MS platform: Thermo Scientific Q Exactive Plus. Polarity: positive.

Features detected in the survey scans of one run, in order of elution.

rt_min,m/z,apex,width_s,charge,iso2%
10.98,546.9461,1.0e6,4,-,-
10.98,533.3247,9.9e5,4,-,-
10.98,539.9346,9.6e5,3,-,-
10.98,525.0804,9.4e5,4,-,-
10.98,682.9290,9.4e5,3,2,-
10.98,536.3279,9.4e5,4,-,-
10.98,532.9232,8.5e5,3,-,-
10.98,550.7522,8.3e5,3,-,-
10.98,535.1356,8.0e5,6,-,-
10.98,535.5368,7.7e5,5,-,-
10.98,543.5405,7.5e5,4,-,-
10.98,543.1392,7.2e5,3,-,-
10.98,539.7341,7.1e5,3,-,-
10.98,664.6615,6.1e5,5,2,-
10.98,540.1353,6.0e5,3,-,-
10.98,664.4108,5.7e5,9,2,-
10.98,670.4099,5.6e5,3,-,-
10.98,533.5255,5.4e5,3,-,-
10.98,678.9228,5.2e5,3,2,-
10.98,674.6666,5.2e5,3,-,-
10.98,666.1532,5.1e5,3,2,-
10.98,547.1470,5.1e5,4,-,-
10.98,536.9305,4.9e5,4,-,-
10.98,678.6724,4.7e5,2,2,-
10.98,670.6607,4.6e5,3,-,-
10.99,717.4130,2.5e6,4,2,-
10.99,708.8998,9.1e5,4,2,-
10.99,484.2869,7.0e5,5,3,-
10.99,680.3768,5.6e5,7,2,-
10.99,700.3864,4.5e5,5,2,-
11.00,558.9558,3.4e6,3,-,-
11.00,558.7551,2.5e6,3,-,-
11.00,559.1563,2.5e6,4,-,-
11.00,245.1533,1.5e6,3,-,-
11.00,559.3569,1.4e6,3,-,-
11.00,545.3342,1.2e6,4,-,-
11.00,541.9289,1.2e6,4,-,-
11.00,542.1296,1.1e6,3,-,-
11.00,555.5507,1.1e6,4,-,-
11.00,545.1333,9.6e5,4,-,-
11.00,541.7284,9.6e5,4,-,-
11.00,555.7515,9.4e5,4,-,-
11.00,545.5348,9.2e5,4,-,-
11.00,552.1451,9.1e5,4,-,-
11.00,548.7395,8.8e5,4,-,-
11.00,555.3497,8.3e5,4,-,-
11.00,548.5389,7.3e5,4,-,-
11.00,694.1861,7.3e5,4,2,-
11.00,440.2609,7.1e5,4,3,-
11.00,552.3459,6.8e5,4,-,-
11.00,545.7355,6.3e5,4,-,-
11.00,548.9403,5.8e5,4,-,-
11.00,542.3306,5.5e5,4,-,-
11.00,693.9348,5.3e5,4,2,-
11.00,559.5577,5.2e5,3,-,-
11.00,555.9521,5.2e5,5,-,-
11.02,544.1411,1.2e6,5,-,-
11.02,535.8360,9.4e5,4,-,-
11.02,543.9405,9.1e5,5,-,-
11.02,544.3424,8.8e5,4,-,-
11.02,536.0869,8.4e5,4,2,-
11.02,675.6679,5.3e5,5,2,-
11.02,550.2850,4.7e5,4,-,-
11.02,675.4172,4.7e5,6,2,-
11.02,527.1147,4.4e5,4,-,-
11.03,567.7608,2.7e6,4,-,-
11.03,567.9615,2.5e6,4,-,-
11.03,567.5601,2.1e6,4,-,-
11.03,550.7341,1.6e6,3,-,-
11.03,554.1398,1.5e6,4,-,-
11.03,550.9347,1.4e6,3,1,-
11.03,568.1622,1.3e6,4,-,-
11.03,564.3558,1.2e6,4,-,-
11.03,560.9506,1.1e6,4,-,-
11.03,557.5452,1.0e6,4,-,-
11.03,554.3400,9.9e5,4,-,-
11.03,550.5331,9.1e5,4,-,-
11.03,202.2163,8.9e5,4,-,-
11.03,553.9388,8.8e5,4,-,-
11.03,564.5565,8.5e5,4,-,-
11.03,557.7458,8.5e5,4,-,-
11.03,564.1549,8.4e5,4,-,-
11.03,561.1511,7.6e5,4,-,-
11.03,560.7496,7.4e5,4,-,-
11.03,551.1357,6.8e5,4,-,-
11.03,564.7573,5.6e5,3,-,-
11.03,554.5410,5.5e5,4,-,-
11.03,568.3626,5.0e5,3,-,-
11.03,704.9415,4.7e5,4,2,-
11.04,590.3047,3.2e6,7,-,-
11.04,498.9622,2.0e6,4,3,-
11.04,739.4260,1.8e6,4,2,-
11.04,552.9462,1.0e6,4,-,-
11.04,557.3444,8.8e5,4,-,-
11.04,552.7457,8.6e5,6,-,-
11.04,553.1472,7.4e5,6,-,-
11.04,487.6112,7.1e5,4,3,-
11.04,705.1926,7.0e5,4,-,-
11.04,493.2866,6.0e5,4,3,-
11.04,730.9130,5.6e5,4,2,-
11.04,702.3897,5.5e5,8,2,-
11.04,481.9357,5.5e5,4,3,-
11.04,549.5412,5.1e5,5,-,-
11.04,535.9198,5.0e5,3,-,-
11.04,561.3515,4.8e5,4,-,-
11.06,576.5663,2.9e6,4,-,-
11.06,576.7670,2.3e6,4,-,-
11.06,576.3656,1.9e6,4,-,-
11.06,576.9677,1.5e6,4,-,-
11.06,562.9451,1.4e6,4,-,-
11.06,559.5399,1.3e6,4,-,-
11.06,573.1614,1.3e6,4,-,-
11.06,569.7559,1.1e6,4,-,-
11.06,566.3504,1.1e6,4,-,-
11.06,562.7441,1.0e6,4,-,-
11.06,573.3618,9.9e5,4,-,-
11.06,559.7405,9.7e5,4,-,-
11.06,547.0934,9.5e5,4,-,-
11.06,546.8427,9.4e5,3,2,-
11.06,454.9363,8.9e5,5,3,-
11.06,572.9603,8.7e5,4,-,-
11.06,566.1499,7.6e5,4,-,-
11.06,569.9564,7.6e5,4,-,-
11.06,569.5549,7.6e5,4,-,-
11.06,577.1686,6.3e5,4,-,-
11.06,573.5627,6.0e5,5,-,-
11.06,716.1992,4.6e5,3,-,-
11.07,563.1460,1.2e6,4,-,-
11.07,561.7520,1.0e6,6,-,-
11.07,673.3874,9.7e5,5,1,-
11.07,559.3390,9.3e5,4,-,-
11.07,561.5515,7.8e5,6,-,-
11.07,561.9533,7.4e5,5,-,-
11.07,566.5512,7.3e5,4,-,-
11.07,442.3162,6.9e5,3,-,-
11.07,204.0867,6.5e5,4,-,-
11.07,563.3468,6.5e5,4,-,-
11.07,559.9414,6.0e5,4,-,-
11.07,562.1545,5.7e5,4,-,-
11.07,570.1568,4.8e5,4,-,-
11.07,548.1306,4.8e5,3,-,-
11.08,581.9667,1.5e6,3,-,-
11.08,571.7505,1.3e6,4,1,25
11.08,571.9509,1.3e6,4,-,-
11.08,578.5609,1.2e6,4,-,-
11.08,568.3448,1.1e6,4,-,-
11.08,575.1557,1.1e6,3,1,-
11.08,582.1671,1.1e6,4,-,-
11.08,575.3568,9.9e5,3,-,-
11.08,568.5458,9.8e5,4,-,-
11.08,571.5492,9.6e5,4,-,-
11.08,578.3599,9.4e5,4,-,-
11.08,502.2865,8.4e5,4,3,-
11.08,585.9740,8.1e5,3,-,-
11.08,578.7618,8.1e5,4,-,-
11.08,568.1438,8.1e5,4,-,-
11.08,574.9550,8.0e5,3,-,-
11.08,568.7466,7.6e5,5,-,-
11.08,496.6112,7.5e5,4,3,-
11.08,389.2683,6.2e5,6,-,-
11.08,582.3683,6.0e5,4,-,-
11.08,575.5570,5.6e5,4,-,-
11.08,578.9621,4.5e5,3,-,-
11.10,513.6377,3.4e6,4,3,-
11.10,585.3716,3.0e6,4,-,-
11.10,585.5722,2.7e6,4,-,-
11.10,585.1706,2.3e6,4,-,-
11.10,448.3054,1.7e6,3,1,-
11.10,585.7730,1.5e6,4,-,-
11.10,761.4393,1.5e6,4,2,-
11.10,570.5572,1.2e6,5,-,-
11.10,466.1969,1.2e6,3,-,-
11.10,570.3564,1.2e6,5,-,-
11.10,558.1004,1.1e6,3,-,-
11.10,557.8494,1.0e6,3,2,-
11.10,581.7649,8.5e5,4,-,-
11.10,507.9622,8.0e5,5,3,-
11.10,570.7583,7.6e5,5,-,-
11.10,244.1908,6.9e5,4,-,-
11.10,591.3073,6.2e5,6,-,-
11.10,570.9588,6.2e5,3,-,-
11.10,226.1802,5.7e5,4,-,-
11.10,572.1517,5.5e5,4,-,-
11.10,752.9262,5.4e5,5,2,-
11.10,566.9515,5.1e5,4,-,-
11.10,556.9359,5.1e5,3,-,-
11.10,568.9471,4.9e5,6,-,-
11.10,567.3540,4.8e5,4,-,-
11.10,567.1516,4.7e5,5,-,-
11.10,727.2060,4.4e5,5,-,-
11.11,594.3771,3.5e6,3,-,-
11.11,593.9758,2.4e6,3,-,-
11.11,594.5779,2.0e6,3,-,-
11.11,579.3622,1.6e6,4,-,-
11.11,590.7715,1.6e6,3,-,-
11.11,469.6116,1.5e6,4,3,-
11.11,577.1497,1.5e6,3,1,-
11.11,590.9724,1.4e6,3,-,-
11.11,580.5555,1.3e6,3,1,23
11.11,577.3505,1.3e6,3,-,-
